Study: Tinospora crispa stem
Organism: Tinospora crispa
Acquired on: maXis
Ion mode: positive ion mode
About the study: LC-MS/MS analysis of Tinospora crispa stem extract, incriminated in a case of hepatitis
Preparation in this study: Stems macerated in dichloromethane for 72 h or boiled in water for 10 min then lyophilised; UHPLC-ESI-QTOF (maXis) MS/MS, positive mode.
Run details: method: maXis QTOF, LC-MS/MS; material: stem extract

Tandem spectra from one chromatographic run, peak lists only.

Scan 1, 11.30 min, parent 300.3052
97.0636 400
103.0758 999
107.0857 578
117.0924 392
149.1013 335
149.1339 442
158.9278 328
166.9458 678
194.9431 507
201.9433 328

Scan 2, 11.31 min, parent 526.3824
210.1478 999
211.1554 411
227.1719 419
268.1945 433
308.2695 419
344.1759 316
367.7415 316
381.8019 382
384.8729 382
471.3651 492

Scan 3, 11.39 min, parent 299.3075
97.0987 153
103.0746 999
107.0838 323
121.0134 166
121.1030 183
122.1063 369
127.0093 127
131.1074 199
166.9456 245
299.3037 157

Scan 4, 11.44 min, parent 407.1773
157.1024 999
203.1075 436
219.0868 341
237.1257 753
283.1328 380
285.0230 389
293.1143 412
311.1270 341
357.1294 380
358.1393 698

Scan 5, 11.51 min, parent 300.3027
97.1028 574
103.0744 976
107.0853 850
109.1010 614
117.0914 629
148.9350 456
158.9304 472
166.9456 999
174.9446 433
194.9402 677

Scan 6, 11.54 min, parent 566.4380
182.1525 258
209.1641 452
210.1468 999
276.7292 357
326.2835 371
343.3084 431
390.3133 286
435.3305 399
453.3425 311
552.4470 226

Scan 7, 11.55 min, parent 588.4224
240.9044 317
261.8453 325
295.1985 317
336.1168 333
342.8925 333
504.8812 420
568.4264 452
578.4181 611
585.9006 999
586.4126 317

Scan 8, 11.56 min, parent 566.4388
210.1475 999
226.1928 315
343.3071 591
344.8134 342
389.8138 420
390.3070 309
452.8509 392
502.8961 933
551.4634 425
566.4357 475

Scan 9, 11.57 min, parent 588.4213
234.0640 569
247.1346 638
356.7043 500
392.8930 486
401.3094 541
437.1728 541
503.9106 500
533.3085 541
569.0756 624
585.9043 999

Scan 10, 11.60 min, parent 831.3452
205.0866 175
311.1634 43
325.1446 100
339.1571 169
357.1694 999
358.1760 213
359.1750 41
375.1811 171
376.1876 48
492.2363 52

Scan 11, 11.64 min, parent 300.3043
90.9040 271
99.0798 291
103.0735 684
117.0902 999
125.0934 306
130.9245 296
135.0289 276
135.1153 490
166.9450 291
180.9268 320

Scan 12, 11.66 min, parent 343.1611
131.0857 999
137.0598 421
143.0849 541
157.1016 954
173.0502 413
187.0752 473
189.0883 503
194.9408 458
251.1396 413
308.1302 443

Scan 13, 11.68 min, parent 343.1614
105.0335 194
129.0693 200
131.0468 211
131.0856 999
157.1025 369
159.0799 536
183.1196 265
187.0754 420
194.9407 176
205.0841 194

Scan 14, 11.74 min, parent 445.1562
185.0921 217
220.9749 217
223.1539 211
249.1497 211
323.0092 229
354.9553 235
379.8676 217
426.0059 235
427.1402 999
428.1457 451

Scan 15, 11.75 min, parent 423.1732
169.1031 285
203.1056 307
231.1027 344
237.1289 344
281.1166 760
309.1094 444
327.1206 292
373.1299 999
374.1350 416
391.1365 798

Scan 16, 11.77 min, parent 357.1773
107.0496 287
128.0626 267
131.0910 198
142.0787 205
157.1001 298
159.0806 999
159.1165 209
160.0871 571
201.0953 188
279.1396 226

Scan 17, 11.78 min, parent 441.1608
135.0811 408
154.0068 341
198.1472 458
244.8591 333
253.1225 491
299.9595 458
325.3235 350
373.1295 999
377.0812 375
426.0136 383

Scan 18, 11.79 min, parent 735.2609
277.0022 50
282.1438 50
379.1509 57
441.1547 170
559.2133 999
560.2219 380
561.2238 124
595.8763 44
630.6498 47
721.2634 103

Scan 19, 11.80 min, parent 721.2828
327.1465 74
357.1714 71
358.1746 62
359.1777 68
363.0902 999
364.0943 99
365.1057 952

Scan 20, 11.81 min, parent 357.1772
117.0713 223
131.0487 191
131.0843 761
143.0848 185
157.1003 193
159.0801 999
187.0760 289
205.0859 199
251.1426 242
279.1368 218

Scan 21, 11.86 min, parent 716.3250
153.0929 566
159.0800 266
205.0858 878
312.1694 294
325.1415 410
357.1668 999
466.8866 318
505.6812 300
521.7748 271
570.6454 277

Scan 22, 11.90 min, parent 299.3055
91.0543 355
97.0632 422
103.0765 456
107.0852 999
117.0915 463
131.1082 476
135.1150 302
166.9443 342
184.9547 322
194.9884 362

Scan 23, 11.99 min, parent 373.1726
93.0687 322
131.0488 385
131.0850 983
159.0806 999
187.0742 357
197.0982 419
199.1126 330
243.1008 495
267.1380 487
277.1235 365

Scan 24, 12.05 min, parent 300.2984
97.0657 342
103.0752 999
117.0902 566
130.9256 363
131.1059 417
145.1219 305
148.9346 315
166.9465 523
177.9577 299
194.9378 438

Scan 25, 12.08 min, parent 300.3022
95.0859 222
103.0739 999
105.0675 222
107.0850 346
117.0899 857
121.1006 351
131.1058 484
132.9423 289
149.1348 284
158.9289 329

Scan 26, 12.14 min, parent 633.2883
259.1306 237
283.1319 265
307.1379 141
319.1534 343
329.1348 184
375.1442 558
389.1651 197
393.1558 343
407.1689 999
408.1792 222

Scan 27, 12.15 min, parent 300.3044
93.0706 371
95.0847 474
97.1002 557
103.0746 557
121.1014 525
131.1085 365
166.9449 999
176.9408 980
180.9263 474
184.9550 435

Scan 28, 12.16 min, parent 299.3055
97.0654 598
97.0998 480
103.0752 999
107.0847 724
109.1006 543
111.0802 417
117.0899 881
166.9428 865
212.9548 747
273.9268 409

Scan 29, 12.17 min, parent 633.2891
177.0144 285
298.7659 291
319.1522 466
375.1428 448
384.8700 345
407.1691 999
424.7634 272
431.9526 309
483.1970 260
486.7021 272

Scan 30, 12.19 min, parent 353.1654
140.0679 329
157.1019 999
169.1030 341
183.1183 517
185.0981 335
203.0685 364
203.1070 306
229.1256 323
247.1341 394
303.1173 282

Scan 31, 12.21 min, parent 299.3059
93.0700 841
95.0854 864
103.0760 999
104.9757 383
107.0864 428
117.0907 924
131.1069 466
158.9270 481
166.9456 496
194.9398 593

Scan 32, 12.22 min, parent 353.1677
119.0842 303
123.9997 442
143.0863 328
146.0739 336
159.1134 999
183.1160 450
183.9392 336
187.9105 344
229.1231 418
231.8216 319

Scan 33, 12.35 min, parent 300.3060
103.0751 999
109.1002 324
111.0783 395
117.0915 395
132.9385 304
148.9337 509
151.0243 419
166.9469 328
167.0205 316
176.9398 470

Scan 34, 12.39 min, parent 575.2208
286.1103 60
311.0722 71
362.9978 60
395.1473 999
396.1498 160
397.1509 68
434.0102 58
483.1424 52
557.2014 406
558.2008 79

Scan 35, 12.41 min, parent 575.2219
203.0514 78
351.1544 63
395.1472 999
396.1491 288
557.1996 286
558.2000 176

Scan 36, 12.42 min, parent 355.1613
129.0686 325
142.0765 391
157.1005 379
185.0939 403
193.0596 415
233.0980 355
249.1277 361
262.1088 319
277.1185 999
281.1132 500

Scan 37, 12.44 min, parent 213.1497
90.9035 288
96.9597 999
100.0768 302
100.9324 755
103.9557 417
105.9336 431
113.9652 302
116.9549 345
131.9292 639
168.9221 431

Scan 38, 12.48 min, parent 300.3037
93.0704 432
103.0720 573
117.0897 342
121.0997 348
131.1059 421
132.9384 460
148.9362 651
166.9447 999
176.9388 662
184.9568 342

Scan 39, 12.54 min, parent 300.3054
100.9887 262
103.0753 510
107.0842 362
117.0909 480
121.1019 449
135.0289 336
148.9347 995
166.9464 999
184.9582 349
194.9366 288

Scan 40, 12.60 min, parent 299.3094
95.0853 384
103.0764 757
107.0845 999
109.1005 337
117.0908 922
125.0959 384
153.0518 360
153.1253 384
158.9292 703
166.9465 372

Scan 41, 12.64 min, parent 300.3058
95.0847 583
97.0685 553
103.0758 910
109.1024 535
111.1134 696
117.0916 494
135.0288 476
166.9445 999
182.9902 446
194.9406 535

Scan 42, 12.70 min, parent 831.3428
140.0716 115
205.0847 418
307.1302 238
325.1435 209
339.1641 180
357.1693 999
358.1717 235
359.1792 120
375.1826 129
645.0082 132

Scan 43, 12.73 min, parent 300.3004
91.0535 454
97.0998 454
103.0736 571
117.0894 934
121.1002 448
132.9403 642
135.1193 655
158.9315 513
166.9454 999
176.9391 460

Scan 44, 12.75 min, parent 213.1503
96.9603 835
97.9674 336
100.9336 343
101.9399 604
105.9344 999
128.9491 425
130.9429 395
132.9615 440
133.9302 432
166.9466 328

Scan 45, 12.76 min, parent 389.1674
111.0434 363
149.0226 999
188.9586 512
189.0917 355
195.8811 396
215.0954 363
222.1322 339
231.0983 347
270.8858 339
357.1288 578

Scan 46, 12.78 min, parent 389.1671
101.0074 446
121.0304 363
149.0238 999
159.1082 322
179.0000 330
211.0556 330
219.0454 314
220.9000 380
221.1336 322
301.0707 363

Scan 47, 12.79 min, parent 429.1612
154.0089 689
200.9619 706
253.1485 930
259.8860 999
276.0834 724
284.1205 689
295.8286 637
318.8732 741
357.2108 689
411.1471 776

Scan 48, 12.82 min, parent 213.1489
90.9025 313
93.0676 268
96.9605 999
97.9655 307
100.9331 607
109.1024 287
113.9647 261
128.9514 313
152.9759 281
168.0877 353

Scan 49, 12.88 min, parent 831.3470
157.0818 150
205.0847 363
264.1156 139
325.1426 240
339.1573 262
357.1702 999
358.1726 328
375.1872 218
656.1490 126
678.1943 131

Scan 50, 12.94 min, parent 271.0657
105.0702 294
107.0835 442
145.0304 279
153.0191 999
154.9883 348
189.9847 317
217.0779 372
229.0422 286
243.0990 364
244.9445 294

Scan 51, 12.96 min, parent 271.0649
98.9767 318
105.0676 496
121.0267 429
136.9540 326
153.0163 999
155.0473 318
156.9892 363
165.0116 363
213.0802 488
243.0732 385

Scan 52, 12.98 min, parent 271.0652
98.9735 578
114.9521 442
117.9731 504
131.0014 504
132.9637 410
153.0198 999
168.9212 715
172.9970 421
185.8703 431
225.0539 547

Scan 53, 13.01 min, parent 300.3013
103.0731 854
117.0904 999
121.0989 531
130.9243 569
132.9397 594
166.9464 715
167.9520 436
176.9419 740
184.9536 651
194.9393 563

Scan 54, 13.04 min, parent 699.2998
153.0910 129
187.0742 192
205.0860 999
206.0868 135
279.1375 188
307.1348 317
311.1644 273
325.1453 410
339.1584 321
357.1694 787

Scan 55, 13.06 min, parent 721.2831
187.1108 935
216.9247 787
410.9819 744
416.8564 999
471.4757 914
476.8843 978
508.9387 871
552.8452 765
650.4910 850
660.1772 765

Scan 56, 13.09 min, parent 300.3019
95.0843 399
103.0750 999
109.1000 336
131.1053 320
135.1187 324
148.9348 490
166.9443 739
168.9253 284
176.9392 517
194.9374 355

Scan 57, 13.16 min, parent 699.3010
205.0845 999
206.0870 187
279.1389 181
297.1515 171
307.1321 406
311.1637 235
325.1440 544
339.1621 311
357.1693 936
358.1754 181

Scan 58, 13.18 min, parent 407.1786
144.9628 488
179.0894 349
187.1130 472
203.0787 387
231.1110 341
235.0743 325
247.0665 999
265.0784 434
311.1301 434
357.1319 403

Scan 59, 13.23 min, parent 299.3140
95.0843 214
103.0750 999
107.0840 303
125.0948 188
135.0298 183
148.9365 257
166.9461 274
178.9975 185
182.9599 185
212.9514 211

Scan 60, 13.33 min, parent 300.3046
103.0752 999
107.0872 288
109.1009 384
117.0916 553
122.1064 305
131.1062 327
148.9353 293
163.1499 248
166.9442 587
168.9232 277

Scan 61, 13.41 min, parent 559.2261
95.0446 270
132.9861 292
134.9431 284
379.1542 335
397.7962 263
421.1849 999
443.0084 263
450.9916 270
498.8795 306
543.2589 277

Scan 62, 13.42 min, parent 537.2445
185.0966 198
231.1014 178
251.1400 289
279.1385 496
297.1497 455
307.1331 288
325.1437 999
326.1447 349
339.1581 226
357.1686 224

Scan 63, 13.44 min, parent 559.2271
203.0534 182
280.1432 50
374.9700 46
379.1505 999
380.1538 221
381.1681 537
382.1723 96
397.1636 138
398.1689 41
421.1801 50

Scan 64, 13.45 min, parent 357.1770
115.0548 176
129.0689 187
131.0856 751
157.1001 168
159.0811 999
160.0835 176
187.0762 350
205.0867 185
251.1436 312
279.1385 326

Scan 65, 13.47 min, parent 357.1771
93.0693 315
117.0699 267
131.0849 889
137.0595 293
157.1014 217
159.0809 999
160.0843 262
185.0971 252
187.0756 359
279.1366 265

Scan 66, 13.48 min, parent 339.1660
98.9744 326
117.0910 999
142.0769 609
157.1014 411
176.9694 305
216.0925 347
233.1294 299
247.0722 294
299.2917 539
300.2883 235

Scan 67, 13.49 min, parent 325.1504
98.9755 999
142.0781 338
158.9958 281
177.0041 152
183.0822 200
185.0973 205
206.1061 169
220.0851 219
234.1047 164
249.1276 319

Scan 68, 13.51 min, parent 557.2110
203.0526 484
296.9439 217
333.1462 757
334.1488 419
377.1370 487
379.1536 413
395.1520 335
405.1152 999
463.1576 375
464.1650 298

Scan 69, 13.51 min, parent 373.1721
157.1009 742
158.1042 255
175.0727 207
249.1284 324
250.1308 217
277.1236 406
330.2091 287
346.1575 999
360.1720 366
361.1782 394

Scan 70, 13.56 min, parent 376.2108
185.1318 171
270.0638 136
299.1833 190
313.2055 197
331.2197 209
346.1521 999
347.1588 200
359.1927 133
361.1794 235
362.1711 140

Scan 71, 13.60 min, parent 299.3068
103.0761 999
107.0836 427
109.1021 339
111.0789 358
117.0916 817
125.0946 320
133.9278 327
135.1151 502
166.9444 465
229.2391 333

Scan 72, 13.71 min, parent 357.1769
131.0855 761
137.0596 233
141.0695 196
157.1007 222
159.0809 999
187.0753 207
205.0855 206
251.1440 244
279.1376 216
307.1326 140

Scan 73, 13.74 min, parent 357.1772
121.0647 179
131.0495 262
131.0860 701
157.0999 216
159.0802 999
160.0846 179
187.0731 373
205.0869 249
251.1447 380
279.1386 356

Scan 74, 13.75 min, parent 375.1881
91.0536 500
131.0843 999
141.0684 624
159.0806 397
184.9643 360
187.0833 316
205.0859 595
214.9270 375
222.9387 309
325.1396 353

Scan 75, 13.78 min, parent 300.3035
93.0691 456
103.0751 999
105.0715 219
111.0452 246
117.0907 844
121.0993 278
135.1187 283
158.9283 228
182.9889 205
210.8829 214

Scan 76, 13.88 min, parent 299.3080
97.0994 612
101.0598 387
103.0749 999
104.0784 279
109.1031 428
117.0908 795
121.1007 693
131.1100 299
149.1347 503
175.8549 360

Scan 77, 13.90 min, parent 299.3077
89.0705 201
95.0840 233
97.0643 257
103.0747 999
111.1178 201
117.0888 261
121.0997 425
145.0985 261
156.0955 201
163.9838 213

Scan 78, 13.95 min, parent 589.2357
133.0588 56
288.8737 56
294.8919 69
318.8994 61
370.9410 70
371.9753 66
406.9391 70
409.1627 999
410.1609 186
473.7917 64

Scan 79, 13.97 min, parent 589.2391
125.0325 89
243.1015 98
359.1260 96
409.1601 999
410.1643 419
420.8038 101
425.4050 94
440.1707 103
471.8571 96
502.5078 94

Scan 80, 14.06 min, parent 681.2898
137.0584 278
159.0794 348
187.0805 239
205.0853 795
279.1393 287
311.1631 452
325.1423 639
339.1612 556
357.1682 999
359.1736 243

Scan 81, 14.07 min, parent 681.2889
159.0814 425
187.0780 315
205.0851 606
298.1479 425
307.1344 315
325.1426 366
339.1559 393
357.1696 999
358.1721 696
486.2487 322

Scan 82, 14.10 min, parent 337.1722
103.0771 275
107.0860 291
117.0907 354
128.0619 338
131.1056 254
145.1203 264
185.1318 322
241.1212 360
242.1222 280
299.2944 999

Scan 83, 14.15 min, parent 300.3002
97.1026 238
98.1087 238
103.0752 999
107.0849 383
117.0911 257
121.1006 836
135.1181 406
139.1122 355
149.1311 518
262.9300 266

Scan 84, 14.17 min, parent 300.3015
103.0756 999
107.0842 442
111.0790 312
117.0910 827
121.1016 364
123.1164 312
131.1054 380
163.1470 349
166.9446 390
203.0850 276

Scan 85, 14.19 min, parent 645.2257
327.0674 230
370.8087 263
376.6712 237
383.7945 243
384.7332 256
386.8674 237
401.0371 224
601.2249 275
602.2302 352
645.2206 999

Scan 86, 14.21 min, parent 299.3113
97.1033 347
103.0754 999
107.0849 473
117.0907 442
121.1006 310
134.8878 237
135.1167 258
168.8621 363
181.1566 231
192.9082 226

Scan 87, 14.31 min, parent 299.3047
93.0681 236
97.0645 400
97.1014 584
103.0749 999
117.0914 584
121.0641 236
121.1016 282
125.0981 374
139.1120 241
162.9589 225

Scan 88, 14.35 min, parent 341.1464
109.0996 391
111.0807 402
121.1004 234
142.0762 391
157.1025 318
207.8820 246
236.9422 290
271.8613 257
299.2933 999
307.3830 346

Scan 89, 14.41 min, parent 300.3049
91.0601 262
93.0675 363
95.0845 273
97.0659 296
103.0747 681
105.0709 441
117.0909 999
121.1031 486
125.0953 307
187.8520 240

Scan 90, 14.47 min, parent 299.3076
96.0975 266
97.1014 354
103.0756 610
107.0860 344
121.1009 999
123.1183 241
125.0988 251
131.1076 271
135.1230 364
194.9163 241

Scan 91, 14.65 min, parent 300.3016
95.0846 273
103.0757 999
107.0850 517
117.0917 414
121.1014 216
128.9132 149
134.9903 149
135.1166 301
150.1376 156
234.1438 142

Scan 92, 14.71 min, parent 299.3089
93.0721 843
103.0750 999
105.0688 328
107.0851 319
109.1012 287
117.0947 508
121.1004 450
130.9312 279
181.9687 287
195.1751 344

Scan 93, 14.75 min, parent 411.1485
132.9997 541
186.8270 541
187.1456 472
263.8114 500
273.9781 555
287.8794 597
296.8720 500
297.1413 486
313.2086 999
393.1268 819

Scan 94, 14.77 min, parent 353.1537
108.0118 210
116.9484 156
133.0147 156
184.0437 218
191.9880 183
261.0807 299
262.0911 999
265.8769 156
266.8970 169
331.2159 232

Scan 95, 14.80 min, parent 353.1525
132.8902 198
136.9725 203
185.0502 257
206.0674 241
256.2057 224
261.0863 625
262.0952 999
295.1917 278
297.0291 208
313.1986 262

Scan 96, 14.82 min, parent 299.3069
93.0657 589
95.0840 418
97.1013 444
98.9351 384
103.0765 666
109.1000 504
117.0906 999
125.0969 495
132.9388 418
201.1980 452

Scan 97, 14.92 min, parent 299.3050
95.0874 623
97.0658 291
103.0755 291
117.0905 999
121.1011 497
123.1182 188
125.0948 233
140.0655 184
149.1317 287
217.0315 188

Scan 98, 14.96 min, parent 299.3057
97.1075 257
103.0751 588
109.1020 478
117.0907 999
149.1317 306
160.1420 294
176.8933 251
186.9241 251
187.1674 270
198.8801 288

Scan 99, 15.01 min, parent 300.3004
97.1003 722
103.0750 999
111.0771 378
115.9592 445
117.0904 831
133.9992 319
173.1529 386
196.8376 386
218.9034 336
237.8807 378

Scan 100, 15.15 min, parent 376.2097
286.1354 358
304.1437 232
315.1513 237
315.1855 999
316.1879 373
329.1523 383
330.2075 219
331.1795 484
344.1782 628
345.1822 290

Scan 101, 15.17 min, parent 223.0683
114.9490 159
135.0897 144
137.0371 175
178.9644 232
190.9996 679
193.0000 150
196.9758 139
207.0291 136
209.0138 999
210.0144 150

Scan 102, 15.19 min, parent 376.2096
186.0797 207
258.1135 230
286.1317 491
299.1572 324
314.1729 527
315.1868 738
327.1709 293
329.1548 275
331.1808 328
344.1745 999

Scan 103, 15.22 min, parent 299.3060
95.0871 234
103.0756 999
107.0840 251
117.0905 417
121.1012 485
125.1324 234
163.0255 251
167.1804 274
263.0955 245
290.9195 223

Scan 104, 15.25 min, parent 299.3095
97.0651 879
103.0750 999
107.0849 586
108.0887 280
109.1024 320
117.0905 480
121.1009 553
135.1195 333
139.0080 286
275.1268 293

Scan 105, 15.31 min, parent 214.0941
91.0530 236
92.9000 395
96.9604 999
97.9685 250
105.9341 534
118.9365 319
122.9469 278
124.9683 326
128.9460 423
138.9634 243

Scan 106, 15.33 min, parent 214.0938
90.9037 391
92.9103 263
96.9609 538
100.9318 999
101.9404 340
105.9352 346
113.9637 346
128.9491 352
130.9498 327
136.0487 282

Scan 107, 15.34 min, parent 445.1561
98.0202 225
154.0448 199
163.0992 241
199.0647 282
239.1468 209
275.9352 340
332.8929 241
350.1026 199
367.1002 999
368.1061 235

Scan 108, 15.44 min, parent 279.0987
123.0789 63
149.0219 134
169.9294 69
171.0348 125
173.0507 115
181.9373 79
185.9255 59
196.8574 76
201.0466 999
219.0572 236

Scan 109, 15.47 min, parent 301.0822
103.0786 383
107.0843 999
110.9784 408
115.9570 425
117.0691 350
117.0921 649
131.1052 749
167.9547 366
203.8711 350
212.9525 358

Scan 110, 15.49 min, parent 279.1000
115.9551 96
161.9162 117
181.8309 84
183.0169 91
183.9268 124
201.0469 999
202.0480 246
219.0574 290
234.9493 84
279.0962 318

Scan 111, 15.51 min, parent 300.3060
95.0845 553
97.1017 606
103.0744 999
107.0893 446
113.0966 500
117.0580 535
117.0917 553
121.0997 633
131.1049 455
137.9247 464

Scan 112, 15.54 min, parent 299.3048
95.0883 272
103.0755 999
107.0846 940
111.0795 414
117.0904 650
121.1003 360
123.0458 236
135.1151 674
148.9373 325
239.0578 301

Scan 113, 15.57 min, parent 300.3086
93.0689 999
95.0839 254
103.0753 723
107.0847 302
111.1167 281
117.0921 373
121.1008 610
125.0961 297
154.1073 281
177.1642 389

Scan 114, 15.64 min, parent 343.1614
103.0756 342
107.0859 350
122.0347 350
128.9742 394
140.0400 999
188.8278 386
194.9382 614
195.1175 350
223.0697 359
232.9293 350

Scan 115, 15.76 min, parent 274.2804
96.9380 219
102.0894 292
106.0841 516
130.9263 331
155.9908 219
165.0906 230
168.9571 253
186.9387 213
209.9498 241
256.2640 999

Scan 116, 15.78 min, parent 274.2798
97.0988 150
102.0918 197
106.0854 909
110.9716 159
145.0082 206
177.1045 171
212.2372 506
232.2513 176
256.2639 999
257.2654 249

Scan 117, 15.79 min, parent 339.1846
97.1004 288
117.0908 999
118.9269 304
121.1055 272
129.0107 272
131.9287 368
270.0645 312
299.2929 719
300.2983 527
301.3094 320

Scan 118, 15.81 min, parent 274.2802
106.0886 291
121.0659 226
136.9017 226
146.0060 214
152.9478 202
169.9897 202
178.9172 256
180.0652 196
222.9985 202
256.2619 999
